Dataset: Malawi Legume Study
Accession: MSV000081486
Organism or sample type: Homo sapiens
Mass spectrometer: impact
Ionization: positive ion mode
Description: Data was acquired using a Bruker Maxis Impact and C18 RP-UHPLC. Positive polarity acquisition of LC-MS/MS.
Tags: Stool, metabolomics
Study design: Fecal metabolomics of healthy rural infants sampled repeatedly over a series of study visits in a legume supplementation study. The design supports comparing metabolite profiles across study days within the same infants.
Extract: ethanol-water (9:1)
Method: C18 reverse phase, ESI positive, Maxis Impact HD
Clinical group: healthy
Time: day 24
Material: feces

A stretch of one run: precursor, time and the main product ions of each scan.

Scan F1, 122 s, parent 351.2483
206.118 1.00
351.247 0.24
207.121 0.13
128.109 0.11
202.194 0.05
185.166 0.05
251.047 0.05
292.061 0.03
199.081 0.03
103.057 0.03
340.013 0.03

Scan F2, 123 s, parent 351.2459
206.117 1.00
351.249 0.33
207.119 0.19
149.058 0.12
128.109 0.11
208.121 0.08
100.077 0.06
272.222 0.06
202.190 0.06
185.050 0.05
159.014 0.05
135.042 0.05
332.241 0.05
196.065 0.04

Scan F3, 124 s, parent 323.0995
323.097 1.00
217.051 0.19
310.159 0.09
181.093 0.09
230.022 0.09
321.203 0.09
189.054 0.07
222.065 0.07
282.905 0.07
147.007 0.07
209.081 0.07
257.123 0.07
307.055 0.07
226.059 0.06

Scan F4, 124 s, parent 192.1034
192.100 1.00
155.109 0.16
135.046 0.13
121.078 0.07
140.085 0.06
178.989 0.06
150.938 0.06
177.016 0.05
137.097 0.05
148.016 0.04

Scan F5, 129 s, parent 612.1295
421.071 1.00
266.034 0.57
439.081 0.37
422.074 0.27
248.022 0.25
220.030 0.12
230.014 0.10
222.046 0.08
284.046 0.08
267.035 0.07
192.066 0.07
146.062 0.07
202.017 0.07
204.033 0.06

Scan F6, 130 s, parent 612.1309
421.074 1.00
266.035 0.39
439.082 0.34
248.021 0.21
422.072 0.13
202.019 0.12
220.029 0.10
192.065 0.07
204.039 0.07
222.047 0.06
230.014 0.06
423.078 0.06
440.091 0.05
443.052 0.05

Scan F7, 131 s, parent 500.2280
214.048 1.00
215.050 0.24
309.166 0.24
266.030 0.08
231.016 0.08
309.129 0.08
206.111 0.08
374.045 0.07
332.057 0.07
147.057 0.07
421.079 0.07
214.983 0.06
350.087 0.06
402.670 0.06

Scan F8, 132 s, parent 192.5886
146.060 1.00
174.054 0.18
147.062 0.16
128.049 0.08
132.045 0.04

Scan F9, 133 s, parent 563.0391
293.014 1.00
294.015 0.15
295.011 0.10
311.025 0.09
271.034 0.06

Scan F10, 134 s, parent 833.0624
293.014 1.00
563.041 0.18
294.016 0.14
295.013 0.09
311.026 0.08
564.039 0.05
565.041 0.04

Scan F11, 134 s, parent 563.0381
293.015 1.00
295.006 0.13
294.016 0.12
271.029 0.11
311.022 0.09
312.044 0.05
500.035 0.05
363.007 0.05
199.961 0.04
307.107 0.04
439.175 0.04
446.706 0.04
250.084 0.04
266.040 0.04

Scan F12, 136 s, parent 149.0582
149.059 1.00
105.035 0.14
126.023 0.10
106.026 0.06
136.117 0.06
131.085 0.06
131.997 0.05

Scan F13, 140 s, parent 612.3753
118.086 1.00
495.298 0.75
612.372 0.32
473.972 0.11
452.266 0.11
496.257 0.10
496.302 0.09
547.841 0.09
497.289 0.09
285.004 0.08
357.002 0.08
285.071 0.08
292.088 0.08
301.146 0.07

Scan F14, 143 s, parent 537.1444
389.091 1.00
241.038 0.87
371.081 0.77
223.028 0.68
205.018 0.24
390.096 0.19
259.051 0.14
372.085 0.14
187.007 0.10
242.044 0.08
224.033 0.06
412.107 0.05
373.086 0.04

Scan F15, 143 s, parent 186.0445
149.060 1.00
121.065 0.74
186.045 0.18
107.050 0.18
150.065 0.13
122.069 0.05
123.070 0.05
149.032 0.04
177.026 0.04
105.044 0.04
85.041 0.03
116.055 0.03

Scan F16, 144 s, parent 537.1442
241.038 1.00
389.091 0.87
371.079 0.60
223.029 0.59
205.016 0.39
372.083 0.22
390.091 0.16
259.052 0.13
187.005 0.11
242.041 0.11
224.026 0.06
391.091 0.05
243.042 0.04
225.035 0.04

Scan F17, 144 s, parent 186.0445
149.061 1.00
121.065 0.92
107.046 0.28
186.047 0.14
132.996 0.12
120.982 0.08
184.043 0.08
126.051 0.07
170.018 0.07
85.031 0.07
163.014 0.07
164.969 0.07
184.169 0.07
179.036 0.06

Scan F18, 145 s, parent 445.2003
139.061 1.00
140.070 0.17
443.332 0.13
304.144 0.08
123.042 0.07
303.138 0.07
138.910 0.06
225.065 0.06
280.044 0.05
350.134 0.05
358.070 0.05
178.050 0.05
246.978 0.05
413.106 0.05

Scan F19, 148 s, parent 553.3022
553.304 1.00
177.057 0.13
437.209 0.11
267.065 0.09
391.849 0.08
426.192 0.08
534.201 0.08
430.743 0.07
451.075 0.07
100.074 0.07
229.085 0.07
493.457 0.07
172.156 0.06
269.113 0.06

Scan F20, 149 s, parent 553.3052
553.305 1.00
100.076 0.16
456.231 0.11
550.269 0.11
365.127 0.11
281.079 0.10
387.174 0.10
415.080 0.10
454.243 0.10
309.910 0.09
334.094 0.08
124.080 0.08
237.003 0.08
244.130 0.08

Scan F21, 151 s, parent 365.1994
347.204 1.00
218.146 0.86
343.136 0.84
348.223 0.77
338.167 0.64
269.205 0.59
184.044 0.57
145.041 0.54
351.191 0.52
355.134 0.50
115.083 0.46
147.126 0.46
150.051 0.46
275.152 0.46

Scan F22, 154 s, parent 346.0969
195.034 1.00
178.007 0.15
153.011 0.12
196.036 0.11
165.078 0.08
164.067 0.07
179.018 0.05
148.049 0.04
219.068 0.03
163.068 0.03

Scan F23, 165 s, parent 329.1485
149.061 1.00
282.119 0.76
195.095 0.59
124.085 0.57
229.199 0.50
266.062 0.50
163.061 0.49
203.031 0.49
177.052 0.40
218.003 0.40
235.154 0.40
265.086 0.40
103.056 0.38
215.024 0.38

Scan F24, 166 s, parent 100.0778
100.076 1.00
100.112 0.08

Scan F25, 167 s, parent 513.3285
495.322 1.00
513.329 0.92
239.178 0.83
267.170 0.80
380.252 0.63
398.265 0.57
144.102 0.49
399.279 0.34
496.333 0.33
257.186 0.20
229.158 0.19
116.069 0.18
285.191 0.17
240.178 0.17

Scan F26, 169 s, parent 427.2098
427.209 1.00
303.133 0.83
304.137 0.19
139.062 0.05
244.085 0.03
305.142 0.03
258.132 0.03
244.118 0.03

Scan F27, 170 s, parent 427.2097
427.210 1.00
303.133 0.81
304.139 0.25
139.062 0.07
258.136 0.04
244.120 0.04
305.142 0.03
244.085 0.03
230.103 0.03
171.094 0.03
172.099 0.03

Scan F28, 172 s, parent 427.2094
303.132 1.00
427.209 0.41
304.141 0.26
425.193 0.21
305.143 0.08
244.084 0.06
139.061 0.05
258.133 0.04
173.098 0.04
171.095 0.04
185.069 0.03
244.119 0.03
262.116 0.03
303.078 0.03

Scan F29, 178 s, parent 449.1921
449.194 1.00
432.165 0.14
325.111 0.12
160.009 0.11
342.409 0.11
292.203 0.11
294.223 0.11
414.196 0.11
349.112 0.10
278.109 0.10
311.135 0.10
328.659 0.10
407.667 0.10
417.056 0.10

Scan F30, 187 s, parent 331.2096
331.208 1.00
149.060 0.79
329.189 0.08
208.101 0.07
329.129 0.05
288.945 0.05
313.137 0.05
273.088 0.05
184.089 0.04
269.193 0.04
210.113 0.04
166.976 0.04
105.057 0.04
116.070 0.04

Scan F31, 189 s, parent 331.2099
331.209 1.00
149.060 0.53
310.085 0.07
329.193 0.06
267.176 0.05
150.061 0.04
138.128 0.04
145.098 0.03
141.921 0.03
275.082 0.03
322.171 0.03
182.995 0.03
294.209 0.03
149.019 0.03

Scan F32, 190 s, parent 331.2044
149.060 1.00
329.197 0.12
307.103 0.11
131.090 0.09
274.711 0.08
285.193 0.08
239.182 0.08
247.085 0.07
319.097 0.07
295.179 0.06
139.078 0.06
244.998 0.06
259.016 0.06
213.074 0.06

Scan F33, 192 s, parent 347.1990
222.114 1.00
180.102 0.40
223.115 0.23
224.095 0.17
347.198 0.14
207.123 0.13
345.214 0.10
263.040 0.09
295.073 0.09
236.055 0.09
206.113 0.08
290.993 0.08
229.038 0.07
339.135 0.07

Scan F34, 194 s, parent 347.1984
222.112 1.00
180.100 0.30
347.198 0.22
206.119 0.20
328.256 0.10
138.090 0.10
164.102 0.08
322.902 0.07
207.115 0.07
163.094 0.07
345.104 0.07
223.113 0.07
224.093 0.07
123.074 0.07

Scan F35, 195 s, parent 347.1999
222.114 1.00
206.119 0.24
347.203 0.22
162.091 0.19
180.101 0.13
224.094 0.11
224.131 0.08
124.076 0.07
223.118 0.07
164.068 0.06
271.046 0.06
328.258 0.06
329.190 0.06
164.105 0.05

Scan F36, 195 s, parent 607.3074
343.164 1.00
344.170 0.35
561.217 0.25
257.122 0.15
605.207 0.15
584.206 0.15
590.297 0.13
553.073 0.13
561.978 0.12
146.098 0.11
347.154 0.11
589.398 0.11
211.124 0.10
445.219 0.10

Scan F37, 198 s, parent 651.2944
337.106 1.00
338.107 0.25
267.171 0.16
137.058 0.14
651.302 0.12
167.073 0.10
336.951 0.09
649.299 0.08
234.108 0.08
267.139 0.07
454.545 0.07
337.053 0.07
339.142 0.06
483.542 0.06

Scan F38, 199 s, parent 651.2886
337.107 1.00
338.109 0.47
651.288 0.26
267.167 0.23
649.235 0.12
276.079 0.12
381.385 0.12
231.066 0.12
323.003 0.11
622.989 0.10
336.133 0.09
265.091 0.09
234.013 0.08
472.717 0.08

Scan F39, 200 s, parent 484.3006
484.299 1.00
466.294 0.09
349.130 0.09
482.284 0.07
337.111 0.06
451.220 0.06
156.078 0.05
438.289 0.05
453.394 0.05
190.084 0.05
356.694 0.05
383.166 0.05
465.924 0.05
141.025 0.05

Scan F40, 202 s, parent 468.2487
468.252 1.00
344.171 0.74
285.159 0.44
345.176 0.37
211.126 0.22
343.164 0.16
286.163 0.14
270.133 0.11
269.138 0.07
166.086 0.07
346.069 0.06
413.073 0.06
410.175 0.06
358.053 0.06

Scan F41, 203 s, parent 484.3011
484.302 1.00
438.297 0.11
338.109 0.08
349.153 0.08
283.103 0.07
482.287 0.06
110.072 0.05
169.008 0.05
467.295 0.05
439.305 0.04
481.240 0.04
466.308 0.04
312.134 0.03
361.139 0.03

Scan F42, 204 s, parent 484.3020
484.299 1.00
156.075 0.16
438.297 0.09
337.091 0.07
482.279 0.07
140.068 0.06
361.134 0.06
420.282 0.05
441.238 0.05
466.305 0.04
157.948 0.04
397.151 0.04
439.304 0.04
240.083 0.04

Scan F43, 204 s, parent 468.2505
344.175 1.00
468.249 0.83
343.169 0.21
285.160 0.18
212.134 0.15
211.128 0.14
271.141 0.13
286.164 0.12
466.191 0.10
210.111 0.09
249.067 0.09
194.097 0.09
225.133 0.09
351.191 0.09

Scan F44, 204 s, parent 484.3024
484.302 1.00
337.112 0.11
438.300 0.08
439.288 0.08
293.222 0.08
156.077 0.07
112.088 0.07
420.286 0.05
171.101 0.05
266.105 0.05
482.228 0.04
169.125 0.04
361.142 0.04
466.281 0.04

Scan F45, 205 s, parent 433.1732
413.710 1.00
215.026 0.98
239.882 0.96
236.959 0.84
325.234 0.84
117.099 0.71
145.090 0.71
423.168 0.71
167.073 0.69
266.945 0.69
290.111 0.69
308.088 0.69
334.106 0.69
204.063 0.67

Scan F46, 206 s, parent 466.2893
344.175 1.00
466.294 0.67
343.166 0.26
464.291 0.20
177.054 0.15
343.132 0.15
183.124 0.14
382.046 0.13
173.118 0.13
191.051 0.13
218.983 0.13
229.111 0.12
463.294 0.12
161.031 0.12

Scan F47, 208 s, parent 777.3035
463.184 1.00
464.196 0.18
465.184 0.11
245.133 0.06
625.647 0.06
655.232 0.06
537.099 0.06
437.254 0.06
537.585 0.06
314.088 0.06
466.851 0.05
599.554 0.05
202.886 0.05
288.168 0.05

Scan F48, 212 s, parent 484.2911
360.147 1.00
420.291 0.76
467.301 0.56
156.077 0.50
438.289 0.46
145.097 0.43
303.130 0.41
192.104 0.34
205.119 0.34
342.157 0.34
97.031 0.32
212.052 0.32
229.087 0.32
421.164 0.31

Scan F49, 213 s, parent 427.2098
139.062 1.00
425.193 0.15
302.149 0.12
427.208 0.07
195.140 0.06
338.132 0.06
325.917 0.05
139.012 0.05
354.175 0.05
271.190 0.05
408.241 0.05
321.125 0.05
244.071 0.05
286.043 0.05

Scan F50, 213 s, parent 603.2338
603.240 1.00
201.055 0.46
479.182 0.36
439.192 0.35
315.137 0.33
256.059 0.25
422.162 0.23
271.122 0.23
298.110 0.21
291.070 0.19
440.181 0.19
123.047 0.17
257.065 0.15
359.161 0.15

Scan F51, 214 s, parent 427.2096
139.062 1.00
425.194 0.39
140.063 0.09
427.209 0.07
302.154 0.05
299.143 0.04

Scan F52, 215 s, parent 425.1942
139.062 1.00
425.195 0.42
423.181 0.08
340.171 0.04
301.159 0.04
302.148 0.04
272.145 0.04
148.123 0.04
126.093 0.04
366.153 0.04
367.150 0.03
140.070 0.03
235.044 0.03
286.047 0.03

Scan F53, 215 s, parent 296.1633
296.161 1.00
124.074 0.44
125.086 0.42
126.090 0.17
285.160 0.14
242.095 0.13
196.113 0.12
245.080 0.09
215.148 0.08
225.108 0.08
133.105 0.08
154.080 0.07
270.069 0.07
207.138 0.07

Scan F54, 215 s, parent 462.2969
190.123 1.00
462.300 0.60
119.075 0.21
191.131 0.17
303.209 0.13
331.195 0.12
279.108 0.11
320.110 0.09
401.199 0.09
460.072 0.09
157.089 0.09
190.970 0.09
460.688 0.09
150.052 0.08

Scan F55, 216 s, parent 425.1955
425.196 1.00
139.062 0.70
299.139 0.14
323.136 0.13
423.172 0.13
267.170 0.08
392.115 0.07
289.146 0.07
423.272 0.07
322.169 0.05
325.146 0.05
303.156 0.05
369.003 0.05
116.003 0.05

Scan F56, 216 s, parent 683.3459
435.191 1.00
683.346 0.63
436.197 0.47
681.325 0.19
272.126 0.14
164.069 0.12
375.183 0.09
305.163 0.08
680.888 0.07
437.202 0.06
361.158 0.06
207.113 0.05
439.204 0.05
618.346 0.05

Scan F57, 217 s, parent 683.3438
435.190 1.00
683.344 0.76
436.199 0.21
681.322 0.10
559.259 0.08
338.113 0.07
303.153 0.06
272.131 0.06
361.149 0.06
210.096 0.05
330.168 0.04
437.200 0.04
445.176 0.04
362.161 0.04

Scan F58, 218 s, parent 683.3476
435.192 1.00
683.347 0.98
436.197 0.40
681.321 0.12
375.170 0.11
164.075 0.05
305.158 0.05
362.160 0.05
635.306 0.05
559.274 0.05
316.153 0.04
272.132 0.04
337.097 0.04
343.133 0.04

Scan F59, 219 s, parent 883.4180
323.093 1.00
883.414 0.43
439.190 0.36
617.251 0.27
422.170 0.21
201.056 0.11
440.191 0.11
618.257 0.10
291.065 0.09
324.100 0.08
137.055 0.08
589.259 0.07
297.122 0.07
423.170 0.07

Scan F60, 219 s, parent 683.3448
435.191 1.00
683.346 0.70
436.197 0.28
375.166 0.12
681.330 0.11
362.163 0.08
272.130 0.06
559.268 0.06
558.260 0.06
271.119 0.05
364.174 0.05
330.148 0.04
397.291 0.04
343.166 0.04

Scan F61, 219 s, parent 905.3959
905.398 1.00
903.381 0.07
597.219 0.06
173.059 0.02
489.204 0.02
611.234 0.02
499.146 0.02
606.205 0.02
529.401 0.02
612.236 0.02
790.235 0.02
879.736 0.02
767.323 0.01
345.078 0.01

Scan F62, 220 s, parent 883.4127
323.094 1.00
617.248 0.84
883.413 0.57
439.185 0.40
201.056 0.33
324.097 0.31
422.158 0.20
615.226 0.17
619.264 0.17
618.255 0.17
291.060 0.16
440.194 0.15
202.060 0.13
591.183 0.13

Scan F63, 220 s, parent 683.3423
435.193 1.00
683.347 0.55
436.193 0.39
362.161 0.09
375.176 0.08
437.196 0.06
435.148 0.06
391.205 0.05
343.103 0.05
537.188 0.05
559.273 0.04
256.102 0.04
270.114 0.04
374.172 0.04

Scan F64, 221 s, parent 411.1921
305.149 1.00
303.137 0.19
306.154 0.17
288.140 0.15
285.122 0.14
244.120 0.14
286.132 0.14
287.137 0.13
304.146 0.13
409.211 0.13
245.138 0.12
147.093 0.11
215.108 0.10
289.125 0.10

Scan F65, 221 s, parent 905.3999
905.396 1.00
325.117 0.09
591.267 0.08
767.306 0.07
903.380 0.07
397.203 0.06
643.187 0.06
193.095 0.05
396.120 0.05
883.387 0.05
258.112 0.05
351.091 0.05
354.912 0.05
668.255 0.05

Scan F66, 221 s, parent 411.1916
305.150 1.00
245.130 0.39
287.141 0.33
243.113 0.22
288.139 0.20
244.119 0.19
285.119 0.16
409.221 0.14
258.136 0.13
251.158 0.11
303.139 0.11
409.175 0.11
306.153 0.10
314.062 0.10

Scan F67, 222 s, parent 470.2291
347.104 1.00
345.149 0.55
348.110 0.19
255.116 0.17
166.088 0.16
267.109 0.16
344.170 0.15
346.146 0.15
468.298 0.13
273.118 0.12
180.051 0.12
136.076 0.10
156.079 0.10
324.131 0.10

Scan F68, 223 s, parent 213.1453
213.148 1.00
162.006 0.14
84.964 0.11
83.008 0.10
179.066 0.09
191.041 0.09
139.060 0.09
161.096 0.08
138.049 0.07
209.095 0.07
132.063 0.07
144.000 0.06
133.106 0.06
161.028 0.06

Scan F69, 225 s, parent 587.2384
343.166 1.00
344.169 0.13
466.235 0.05
164.071 0.04
211.123 0.04
467.245 0.03

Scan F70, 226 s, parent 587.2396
343.166 1.00
344.170 0.12
466.236 0.05
164.070 0.04
211.122 0.03
467.242 0.03

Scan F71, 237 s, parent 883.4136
883.414 1.00
325.109 0.42
351.084 0.32
137.061 0.31
267.169 0.27
352.088 0.21
307.102 0.19
250.145 0.15
293.149 0.14
308.069 0.13
294.153 0.10
308.113 0.08
617.236 0.08
336.057 0.08

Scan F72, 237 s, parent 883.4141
883.417 1.00
293.152 0.64
267.171 0.63
351.089 0.58
325.108 0.41
293.084 0.27
250.140 0.22
326.111 0.18
465.172 0.18
179.068 0.17
268.179 0.14
323.099 0.13
137.060 0.12
115.080 0.11

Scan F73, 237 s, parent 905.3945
905.394 1.00
597.223 0.07
640.228 0.07
594.201 0.06
820.054 0.06
370.769 0.05
481.940 0.05
613.248 0.05
842.867 0.05
245.187 0.05
768.039 0.05
496.230 0.05
512.762 0.05
734.147 0.05

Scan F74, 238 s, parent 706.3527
706.362 1.00
458.208 0.78
459.214 0.22
343.164 0.16
512.765 0.13
644.004 0.13
388.898 0.12
332.110 0.12
704.329 0.11
213.164 0.10
409.951 0.09
691.254 0.09
545.205 0.09
313.144 0.08

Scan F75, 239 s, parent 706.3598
458.210 1.00
706.361 0.64
343.169 0.19
489.403 0.17
644.023 0.15
660.754 0.14
206.079 0.13
303.172 0.12
235.126 0.10
459.220 0.10
460.223 0.10
217.127 0.09
293.121 0.09
473.049 0.09

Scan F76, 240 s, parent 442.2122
442.209 1.00
353.179 0.70
137.061 0.56
308.071 0.29
351.089 0.21
439.182 0.19
353.111 0.15
267.167 0.14
247.127 0.14
440.164 0.14
175.108 0.13
353.689 0.13
424.166 0.13
164.045 0.12

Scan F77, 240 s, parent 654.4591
337.105 1.00
338.103 0.23
654.451 0.20
303.174 0.15
636.564 0.13
532.223 0.13
180.111 0.12
176.075 0.12
427.153 0.12
365.106 0.11
433.211 0.11
502.129 0.11
411.214 0.10
565.225 0.09

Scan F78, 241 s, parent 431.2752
431.275 1.00
303.171 0.11
160.112 0.10
273.203 0.09
286.115 0.09
190.122 0.09
316.103 0.08
304.118 0.08
123.087 0.08
281.101 0.08
305.123 0.07
414.336 0.07
165.096 0.07
149.028 0.07

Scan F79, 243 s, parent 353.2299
353.230 1.00
331.882 0.09
105.072 0.08
133.105 0.07
145.099 0.07
161.142 0.07
141.019 0.07
81.070 0.06
305.130 0.06
241.204 0.06
324.079 0.06
217.163 0.06
220.060 0.05
289.213 0.05

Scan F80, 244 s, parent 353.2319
353.228 1.00
337.220 0.14
311.064 0.13
305.128 0.12
126.089 0.10
272.141 0.09
319.230 0.09
159.126 0.09
190.164 0.09
292.120 0.09
131.087 0.08
172.126 0.08
249.067 0.08
299.199 0.08

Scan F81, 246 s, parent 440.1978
177.055 1.00
145.029 0.18
325.107 0.15
178.067 0.14
205.078 0.11
264.084 0.10
402.304 0.10
151.070 0.09
328.104 0.09
265.084 0.08
153.127 0.08
309.082 0.08
258.041 0.07
267.135 0.07

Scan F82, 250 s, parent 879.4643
879.469 1.00
631.315 0.61
507.238 0.45
508.241 0.33
632.312 0.26
633.320 0.19
434.202 0.18
509.242 0.17
506.234 0.16
448.232 0.14
439.197 0.14
390.213 0.13
464.210 0.13
371.259 0.13

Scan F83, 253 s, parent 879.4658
879.468 1.00
631.317 0.51
507.236 0.28
632.313 0.25
508.251 0.19
343.168 0.13
448.230 0.11
506.232 0.10
435.208 0.09
351.082 0.08
755.405 0.07
617.080 0.07
359.154 0.06
876.410 0.06

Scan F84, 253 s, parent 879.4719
631.314 1.00
879.471 0.87
507.236 0.22
632.318 0.17
508.249 0.16
448.225 0.11
434.213 0.10
506.226 0.10
877.449 0.10
562.979 0.09
343.160 0.08
376.200 0.07
633.315 0.07
283.139 0.07

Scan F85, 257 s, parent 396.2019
289.157 1.00
229.135 0.40
290.161 0.33
396.202 0.15
107.048 0.10
230.139 0.10
291.163 0.06
173.134 0.06
185.105 0.05
271.148 0.05
226.127 0.05
138.088 0.04
285.131 0.04
175.095 0.04

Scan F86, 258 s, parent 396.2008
289.156 1.00
229.133 0.27
290.156 0.25
396.200 0.22
166.087 0.09
107.049 0.07
271.149 0.06
271.119 0.04
337.102 0.03
291.158 0.03
289.098 0.03

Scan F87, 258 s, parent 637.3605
347.198 1.00
222.114 0.93
180.100 0.23
344.177 0.15
164.107 0.11
348.213 0.11
223.120 0.10
206.120 0.10
592.979 0.10
343.169 0.09
473.180 0.09
637.355 0.09
417.163 0.08
224.123 0.08

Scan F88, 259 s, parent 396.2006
289.156 1.00
229.136 0.38
396.201 0.29
290.160 0.20
107.050 0.13
273.128 0.06
198.092 0.05
394.193 0.05
253.134 0.05
152.070 0.04
227.123 0.04
201.108 0.04
288.143 0.04
151.999 0.04

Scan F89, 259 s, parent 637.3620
347.197 1.00
222.116 0.78
348.204 0.40
180.106 0.32
222.081 0.16
162.091 0.15
206.118 0.15
337.110 0.14
469.247 0.14
635.338 0.12
387.196 0.11
439.271 0.11
300.155 0.10
344.154 0.10

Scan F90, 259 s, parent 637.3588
347.198 1.00
222.114 0.73
343.164 0.12
180.100 0.10
344.172 0.10
206.114 0.09
367.175 0.09
116.990 0.08
455.171 0.07
589.299 0.07
301.155 0.07
285.163 0.07
635.327 0.07
160.921 0.07

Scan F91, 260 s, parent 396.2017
289.156 1.00
290.157 0.26
107.050 0.16
229.135 0.14
396.203 0.11
201.099 0.08
394.180 0.07
173.122 0.06
187.120 0.06
343.144 0.06
289.196 0.05
291.176 0.05
166.207 0.05
340.105 0.05
